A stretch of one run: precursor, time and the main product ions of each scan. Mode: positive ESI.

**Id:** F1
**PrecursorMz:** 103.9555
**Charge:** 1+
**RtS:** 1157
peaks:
60.8269 = 62
63.1523 = 50
63.2129 = 44
77.0389 = 1000
77.0653 = 116
77.5883 = 56
82.4711 = 127

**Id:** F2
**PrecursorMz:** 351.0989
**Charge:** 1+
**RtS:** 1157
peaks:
80.9466 = 1000
80.9731 = 41
83.0709 = 161
90.9768 = 775
98.0836 = 477
157.0963 = 162
173.0146 = 34
184.8900 = 167
223.0916 = 116
233.1149 = 643
237.1132 = 178
237.1283 = 74
273.0386 = 447
273.0952 = 26
273.1147 = 29
276.7606 = 55
276.9347 = 106
293.1383 = 140
317.2069 = 36
321.2020 = 186
333.1598 = 154

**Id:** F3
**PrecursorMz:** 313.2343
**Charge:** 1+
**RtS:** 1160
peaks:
88.0754 = 220
91.0529 = 865
91.1193 = 24
92.0552 = 87
100.0490 = 43
102.0887 = 108
107.9672 = 133
132.0989 = 273
132.1307 = 24
146.9124 = 165
149.0236 = 722
149.0819 = 38
149.1453 = 20
172.9893 = 82
173.1295 = 178
199.1069 = 29
240.0272 = 89
255.1497 = 84
270.1449 = 21
282.2216 = 28
298.2698 = 88
313.2349 = 1000

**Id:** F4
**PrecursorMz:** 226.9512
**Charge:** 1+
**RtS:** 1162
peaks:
90.9771 = 1000
91.0257 = 24
95.0839 = 123
98.9425 = 70
113.0588 = 352
122.8722 = 35
180.9873 = 66
187.0127 = 102
189.0425 = 116
196.0996 = 151

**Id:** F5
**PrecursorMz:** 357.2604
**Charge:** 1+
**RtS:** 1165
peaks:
71.0502 = 16
80.9459 = 16
81.0588 = 29
83.1138 = 21
87.0429 = 49
88.0737 = 44
91.0163 = 17
91.0556 = 150
91.1038 = 11
102.0900 = 37
106.0856 = 88
139.0350 = 62
147.0088 = 22
172.1140 = 57
220.9293 = 46
226.2172 = 65
268.2983 = 21
290.0378 = 21
290.0554 = 15
302.1782 = 49
325.2819 = 21
357.2609 = 1000

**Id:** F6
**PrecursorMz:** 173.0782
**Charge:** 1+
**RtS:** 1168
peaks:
79.0527 = 479
81.0705 = 596
81.0962 = 93
81.1150 = 23
146.0839 = 1000
146.1187 = 105
147.0874 = 747
147.1221 = 74
147.1394 = 36
159.1041 = 423

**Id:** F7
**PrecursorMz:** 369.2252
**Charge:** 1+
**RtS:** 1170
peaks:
80.9462 = 22
88.0764 = 224
91.0552 = 53
128.1537 = 19
195.1311 = 17
214.2298 = 48
217.0536 = 63
222.0215 = 19
238.9919 = 71
241.0995 = 49
249.1057 = 25
254.8989 = 95
265.1372 = 74
269.0060 = 15
283.1675 = 99
283.2633 = 21
301.1371 = 615
301.2074 = 21
310.3113 = 260
310.3320 = 182
310.6654 = 17
310.9408 = 28
311.1429 = 19
311.3149 = 80
312.7582 = 18
340.1431 = 16
340.8182 = 24
369.2237 = 1000

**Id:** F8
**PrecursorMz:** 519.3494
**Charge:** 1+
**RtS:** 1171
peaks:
82.9428 = 51
85.9968 = 32
169.0443 = 41
178.9575 = 16
216.9970 = 16
217.0708 = 92
226.9538 = 35
258.8189 = 44
265.1784 = 73
273.1633 = 30
289.1768 = 41
299.9569 = 19
301.1392 = 89
302.0692 = 25
314.8448 = 31
323.0975 = 42
333.1924 = 35
337.1985 = 62
349.2299 = 87
355.2823 = 88
371.7985 = 48
377.2207 = 41
377.2594 = 43
415.2810 = 29
429.2917 = 32
431.2589 = 27
447.7989 = 46
488.2996 = 48
488.3380 = 73
519.3481 = 1000

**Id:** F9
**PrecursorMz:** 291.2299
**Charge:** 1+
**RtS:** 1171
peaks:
74.0578 = 310
74.0924 = 13
84.9582 = 233
84.9924 = 16
90.9757 = 592
91.0165 = 36
93.0562 = 437
93.0970 = 44
147.0798 = 186
147.1097 = 19
149.0231 = 181
149.0561 = 29
149.1616 = 13
152.0080 = 305
152.0647 = 16
193.0308 = 359
193.1046 = 21
202.0782 = 127
291.2280 = 1000

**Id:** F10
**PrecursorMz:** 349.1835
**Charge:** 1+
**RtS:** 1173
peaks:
89.0570 = 98
107.0450 = 6
107.0689 = 71
107.0873 = 55
120.9855 = 88
121.0319 = 6
125.0956 = 33
131.0858 = 48
131.1082 = 9
184.8884 = 77
184.9256 = 10
203.0710 = 63
203.1133 = 6
218.1505 = 54
270.2449 = 93
291.2307 = 21
291.7426 = 29
296.7769 = 11
333.1748 = 94
333.2256 = 9
335.2716 = 16
349.1823 = 1000

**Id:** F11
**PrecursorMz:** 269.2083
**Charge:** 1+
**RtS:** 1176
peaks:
67.0535 = 290
71.0843 = 154
109.1027 = 105
121.0611 = 364
144.1723 = 162
152.9855 = 20
163.1455 = 440
169.0448 = 188
191.1804 = 103
212.2345 = 347
260.1496 = 20
264.2101 = 94
269.2083 = 1000

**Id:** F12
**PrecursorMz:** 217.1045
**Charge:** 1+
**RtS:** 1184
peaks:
80.9468 = 1000
80.9804 = 61
81.0806 = 111
82.9453 = 887
82.9819 = 60
82.9964 = 51
93.0538 = 311
128.0636 = 285
159.1131 = 296
168.9409 = 21
198.9349 = 78
211.1688 = 78

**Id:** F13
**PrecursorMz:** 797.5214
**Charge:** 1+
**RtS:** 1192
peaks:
90.9748 = 20
225.8129 = 5
254.1453 = 16
261.1245 = 5
303.1448 = 5
313.8976 = 18
343.1783 = 5
468.3394 = 7
509.1942 = 21
525.4855 = 5
528.8100 = 13
605.8541 = 5
645.0748 = 10
662.1101 = 14
698.3953 = 6
764.9155 = 18
795.1489 = 5
797.5219 = 1000

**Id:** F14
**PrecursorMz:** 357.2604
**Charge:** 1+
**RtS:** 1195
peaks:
90.9769 = 87
128.0520 = 115
128.0981 = 8
146.9104 = 39
161.1931 = 46
162.9381 = 46
185.2147 = 15
211.9588 = 46
219.0363 = 98
248.1488 = 13
261.8594 = 33
265.1757 = 29
266.2319 = 19
268.0729 = 36
275.1308 = 17
282.2768 = 155
282.3048 = 27
294.1151 = 17
310.8574 = 20
312.3502 = 115
321.2616 = 77
327.2275 = 364
357.2601 = 1000

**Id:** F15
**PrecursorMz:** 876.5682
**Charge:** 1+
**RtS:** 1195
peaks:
104.1056 = 34
146.9830 = 115
226.9467 = 27
404.9741 = 37
461.9334 = 31
500.9322 = 24
585.1002 = 42
625.5114 = 44
627.8148 = 48
675.4140 = 27
683.2255 = 33
709.4731 = 47
725.5589 = 20
729.5161 = 30
742.7077 = 40
749.5111 = 139
749.7095 = 20
750.5157 = 56
751.5142 = 29
762.6205 = 64
775.9111 = 39
777.6884 = 20
808.5054 = 26
808.5807 = 1000
809.5826 = 408
810.5892 = 192
811.3801 = 27
811.4514 = 22
811.5896 = 52
863.8752 = 104
865.0404 = 25
876.5674 = 220

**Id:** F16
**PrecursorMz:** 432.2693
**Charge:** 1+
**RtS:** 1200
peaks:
71.0865 = 21
83.0831 = 30
111.1179 = 21
211.2647 = 7
216.8567 = 11
219.0570 = 7
272.1983 = 13
321.1148 = 11
365.2690 = 13
387.2473 = 17
388.3510 = 18
413.1885 = 9
416.2640 = 11
432.2695 = 1000

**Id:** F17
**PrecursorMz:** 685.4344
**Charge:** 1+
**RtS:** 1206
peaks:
133.0841 = 16
165.1122 = 14
216.9229 = 8
311.1210 = 10
379.1163 = 11
399.1777 = 9
399.2707 = 27
412.9014 = 16
421.3670 = 8
481.2552 = 9
488.6711 = 9
497.2570 = 13
519.2596 = 14
533.0450 = 10
542.3300 = 34
551.0573 = 14
560.8658 = 10
572.7260 = 9
593.7813 = 9
609.2228 = 30
619.4776 = 6
619.7267 = 10
641.2599 = 6
641.3505 = 6
654.0201 = 7
655.3950 = 15
671.4593 = 12
685.4340 = 1000

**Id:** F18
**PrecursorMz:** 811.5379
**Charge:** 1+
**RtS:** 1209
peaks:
173.1336 = 12
184.0713 = 11
534.3521 = 7
561.4014 = 6
746.9406 = 6
811.5378 = 1000

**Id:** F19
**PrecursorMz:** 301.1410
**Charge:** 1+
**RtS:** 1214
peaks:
85.9316 = 72
90.9764 = 456
100.0210 = 87
107.0824 = 159
107.0949 = 82
111.1156 = 1000
111.1427 = 38
159.0304 = 239
170.1096 = 238
181.9101 = 303
185.1005 = 872
189.0403 = 750
189.0788 = 82
189.0992 = 39
213.1111 = 448
233.0662 = 848
272.1019 = 662
272.1755 = 30
301.1400 = 425

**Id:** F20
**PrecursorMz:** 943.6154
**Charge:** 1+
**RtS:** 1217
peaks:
146.9798 = 13
158.9602 = 10
226.9507 = 17
283.2249 = 11
319.7479 = 6
430.9076 = 11
505.0194 = 9
557.0740 = 5
649.3723 = 12
673.0915 = 7
684.8544 = 5
808.5862 = 23
809.5790 = 8
810.5793 = 10
811.0802 = 5
815.5201 = 8
820.0272 = 8
843.4274 = 8
876.5628 = 10
898.0165 = 6
943.6144 = 1000

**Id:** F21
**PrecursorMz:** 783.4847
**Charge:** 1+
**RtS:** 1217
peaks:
133.0815 = 23
184.0729 = 143
185.0161 = 11
226.9479 = 12
232.1265 = 27
288.9189 = 14
298.1474 = 15
343.1276 = 7
443.3115 = 8
457.2716 = 23
461.7831 = 24
567.1643 = 9
689.8391 = 8
723.4810 = 19
739.4542 = 16
740.7558 = 10
751.4139 = 11
783.4838 = 1000

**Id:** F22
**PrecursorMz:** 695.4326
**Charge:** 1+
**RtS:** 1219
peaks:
133.0843 = 18
265.1018 = 12
288.9170 = 8
301.2061 = 8
411.1140 = 14
412.1200 = 14
424.8930 = 26
426.2326 = 14
433.2460 = 12
484.3975 = 7
562.8296 = 8
590.6736 = 13
593.3594 = 19
629.2448 = 11
637.4361 = 8
643.4357 = 10
657.6012 = 7
659.8975 = 9
661.8975 = 7
663.6397 = 20
666.4734 = 7
666.5096 = 9
684.0472 = 9
695.4332 = 1000

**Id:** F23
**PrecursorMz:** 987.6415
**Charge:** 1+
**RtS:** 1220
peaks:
226.9468 = 9
287.0527 = 6
327.2241 = 10
342.9840 = 7
378.0000 = 11
494.8654 = 7
546.0391 = 6
562.7564 = 8
582.3172 = 18
716.9953 = 10
767.5038 = 28
806.4616 = 6
806.7994 = 10
808.5677 = 9
821.1736 = 35
834.5928 = 6
853.6892 = 6
888.8181 = 9
889.9571 = 7
920.2886 = 8
923.0054 = 12
923.3858 = 8
966.8544 = 12
979.3701 = 19
984.8246 = 11
987.6412 = 1000

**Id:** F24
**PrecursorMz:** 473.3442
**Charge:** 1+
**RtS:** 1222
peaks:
73.0646 = 12
85.0117 = 9
89.0589 = 20
97.0994 = 8
125.0934 = 7
144.0783 = 18
177.0712 = 9
200.9497 = 12
208.1063 = 7
275.1601 = 7
339.1516 = 5
343.1333 = 7
411.2846 = 6
439.2744 = 124
439.7785 = 82
440.2827 = 23
473.3438 = 1000

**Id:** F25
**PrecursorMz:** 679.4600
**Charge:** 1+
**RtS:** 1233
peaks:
71.0842 = 15
85.0984 = 10
89.0603 = 12
133.0855 = 18
140.9848 = 9
147.0838 = 14
166.0888 = 19
167.1069 = 8
176.1557 = 7
191.1048 = 8
201.1070 = 18
203.1282 = 10
274.2264 = 9
311.9453 = 18
331.2271 = 14
421.2135 = 7
459.1918 = 8
474.9211 = 12
478.1076 = 12
528.0912 = 11
571.3484 = 9
577.1959 = 9
630.7819 = 15
645.6220 = 10
662.4535 = 19
663.4700 = 9
679.4603 = 1000

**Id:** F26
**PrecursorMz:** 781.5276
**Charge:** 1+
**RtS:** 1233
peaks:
141.0498 = 9
184.0706 = 8
414.1638 = 7
421.1777 = 6
510.8284 = 11
527.3323 = 14
581.3516 = 6
607.3777 = 7
668.7248 = 6
724.4843 = 6
747.4691 = 7
768.4776 = 19
781.5276 = 1000

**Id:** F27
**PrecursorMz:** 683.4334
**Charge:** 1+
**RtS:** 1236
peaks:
60.0520 = 19
71.0850 = 18
133.0867 = 39
193.1304 = 17
199.0980 = 16
240.2292 = 35
262.9063 = 11
299.1022 = 12
303.1410 = 13
342.8591 = 14
343.1310 = 12
401.2225 = 11
407.2340 = 14
411.2830 = 13
443.3603 = 13
479.1024 = 23
483.2894 = 11
496.2864 = 16
615.8785 = 36
625.4061 = 17
637.3314 = 15
651.3010 = 15
683.4328 = 1000

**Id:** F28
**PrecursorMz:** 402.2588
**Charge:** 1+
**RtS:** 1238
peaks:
80.9444 = 259
82.9439 = 228
87.8640 = 54
90.9750 = 415
115.9664 = 46
149.0596 = 116
152.1445 = 95
161.0955 = 128
193.1078 = 85
200.8618 = 72
207.0638 = 72
220.9297 = 126
236.1309 = 131
266.9196 = 154
268.0752 = 58
304.2205 = 131
313.2954 = 151
321.1389 = 73
322.1368 = 54
347.9540 = 53
362.1582 = 137
362.1854 = 124
371.1796 = 236
402.2579 = 1000

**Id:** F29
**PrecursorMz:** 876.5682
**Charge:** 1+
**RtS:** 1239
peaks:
86.0952 = 33
129.0029 = 48
293.2067 = 39
331.1850 = 26
361.1604 = 41
525.3275 = 24
606.8013 = 40
625.5085 = 50
639.6829 = 39
749.5100 = 33
751.5062 = 26
808.5805 = 1000
808.6910 = 25
809.0750 = 21
809.1205 = 24
809.5840 = 500
810.5851 = 139
810.7772 = 26
810.9650 = 28
811.1642 = 28
811.5392 = 30
876.5688 = 313

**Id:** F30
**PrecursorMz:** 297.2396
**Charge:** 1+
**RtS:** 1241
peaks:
60.0870 = 29
74.0953 = 144
80.9483 = 55
81.0688 = 108
81.0931 = 11
89.0603 = 462
98.0954 = 115
133.0834 = 26
155.0604 = 104
175.1422 = 48
177.8648 = 93
184.8917 = 144
230.2833 = 94
241.1356 = 43
266.9292 = 10
270.2418 = 24
283.1404 = 10
297.2378 = 1000

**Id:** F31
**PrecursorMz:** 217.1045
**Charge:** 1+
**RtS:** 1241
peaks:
61.0392 = 363
61.0741 = 16
80.9454 = 689
83.0475 = 209
140.8861 = 171
217.1054 = 1000

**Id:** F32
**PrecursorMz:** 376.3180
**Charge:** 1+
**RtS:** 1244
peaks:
67.0166 = 20
82.9431 = 110
82.9679 = 12
129.0320 = 44
185.0486 = 9
186.8874 = 55
207.9862 = 69
210.1090 = 57
219.8531 = 33
221.9604 = 7
231.0588 = 18
232.0719 = 182
232.1392 = 6
248.1289 = 8
250.8483 = 20
255.1928 = 7
300.3115 = 17
320.9979 = 11
331.0925 = 12
335.1957 = 75
335.9916 = 7
347.1617 = 43
348.1805 = 42
348.3705 = 15
359.7208 = 18
372.2974 = 13
376.3159 = 1000

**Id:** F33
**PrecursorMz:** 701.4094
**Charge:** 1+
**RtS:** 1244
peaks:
80.9473 = 49
129.0886 = 57
131.0696 = 40
158.9612 = 35
171.1371 = 32
177.1138 = 17
184.0714 = 53
226.9536 = 55
259.1282 = 31
271.2629 = 26
294.9342 = 15
299.0725 = 29
311.0421 = 21
312.3387 = 17
330.3019 = 16
362.9238 = 62
363.1710 = 18
443.2453 = 15
495.3020 = 24
523.1517 = 25
529.2526 = 37
529.4092 = 17
595.8268 = 61
613.2855 = 18
628.3636 = 16
633.5018 = 44
641.3215 = 18
680.3842 = 25
697.5873 = 18
699.0069 = 57
699.4224 = 39
701.4088 = 1000

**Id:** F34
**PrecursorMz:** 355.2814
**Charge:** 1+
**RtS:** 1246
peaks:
90.9778 = 219
99.0667 = 79
101.8665 = 12
116.0704 = 49
124.1093 = 11
126.8764 = 14
132.0726 = 30
147.0789 = 22
167.9926 = 9
213.0768 = 110
213.1398 = 8
226.9503 = 50
238.1325 = 23
240.2297 = 29
330.0117 = 32
337.3279 = 96
337.3961 = 9
355.2816 = 1000

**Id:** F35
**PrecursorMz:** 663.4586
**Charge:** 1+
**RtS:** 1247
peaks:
60.0783 = 87
109.1013 = 43
167.1033 = 83
194.1561 = 84
283.2003 = 35
301.2725 = 58
310.9120 = 48
311.1239 = 109
334.2878 = 43
348.2772 = 35
353.1643 = 41
439.2017 = 137
439.8921 = 31
440.2083 = 48
460.7882 = 32
462.3307 = 40
465.0174 = 39
477.3314 = 47
495.2663 = 242
496.2693 = 128
511.4298 = 42
543.3681 = 30
551.3282 = 350
552.3297 = 150
553.3317 = 106
591.4047 = 36
592.0293 = 41
595.3531 = 31
607.3884 = 229
608.3936 = 317
609.3949 = 34
609.5182 = 33
631.4078 = 41
663.4567 = 1000

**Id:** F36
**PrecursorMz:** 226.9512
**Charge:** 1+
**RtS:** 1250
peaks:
90.9761 = 1000
91.0064 = 28
91.0598 = 187
101.9629 = 759
101.9930 = 93
102.0211 = 36
141.9799 = 399
142.0264 = 44
150.0903 = 56
199.1283 = 463
199.1793 = 29
199.1898 = 32

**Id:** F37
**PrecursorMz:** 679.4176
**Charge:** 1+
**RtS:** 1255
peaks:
171.1356 = 50
217.1205 = 16
249.1815 = 10
254.1068 = 11
264.9096 = 13
294.1599 = 53
299.1939 = 35
322.2222 = 38
339.7672 = 28
369.2588 = 10
409.1487 = 32
410.1559 = 47
421.2394 = 23
449.7878 = 19
479.2758 = 18
480.3400 = 25
487.0758 = 23
507.3273 = 10
523.2691 = 22
580.1541 = 15
619.4206 = 18
633.4969 = 11
647.4313 = 24
657.7202 = 36
664.1584 = 11
679.4169 = 1000

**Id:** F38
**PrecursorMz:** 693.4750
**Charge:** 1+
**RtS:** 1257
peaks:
693.4752 = 1000

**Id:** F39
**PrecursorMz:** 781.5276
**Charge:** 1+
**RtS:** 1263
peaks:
123.0582 = 13
129.9881 = 8
143.0911 = 8
146.9808 = 27
184.0728 = 21
190.0975 = 15
225.1112 = 16
226.9494 = 12
322.1679 = 15
323.1428 = 13
353.2420 = 9
369.2373 = 7
442.8682 = 7
493.3414 = 8
494.8070 = 12
506.4801 = 6
508.8581 = 13
510.3127 = 13
527.9240 = 7
529.4236 = 14
563.3330 = 19
579.0905 = 9
611.4092 = 7
646.0577 = 6
655.3289 = 7
709.5214 = 12
715.5194 = 21
723.4886 = 8
735.8081 = 7
741.3318 = 8
781.5286 = 1000

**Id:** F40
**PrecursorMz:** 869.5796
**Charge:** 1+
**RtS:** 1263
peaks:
74.0591 = 52
99.0772 = 54
106.9503 = 21
125.0193 = 35
192.8925 = 67
218.9148 = 40
226.9486 = 40
249.1437 = 23
277.1714 = 42
297.0897 = 36
365.0500 = 42
430.9099 = 42
448.8675 = 73
467.2559 = 19
560.3743 = 31
601.3936 = 35
619.4510 = 23
630.7581 = 34
653.4216 = 26
667.8675 = 29
695.3618 = 20
701.4353 = 22
733.3636 = 18
746.3029 = 22
755.5918 = 19
823.5479 = 25
826.0669 = 19
843.0038 = 52
869.5789 = 1000

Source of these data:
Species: Homo sapiens
MS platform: 6540 Q-TOF LC/MS
Run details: time: 16 h; treatment: IL-12/IL-18 cytokines; material: MAIT cells (CD161+ TCR Va7.2+), intracellular extract
Study: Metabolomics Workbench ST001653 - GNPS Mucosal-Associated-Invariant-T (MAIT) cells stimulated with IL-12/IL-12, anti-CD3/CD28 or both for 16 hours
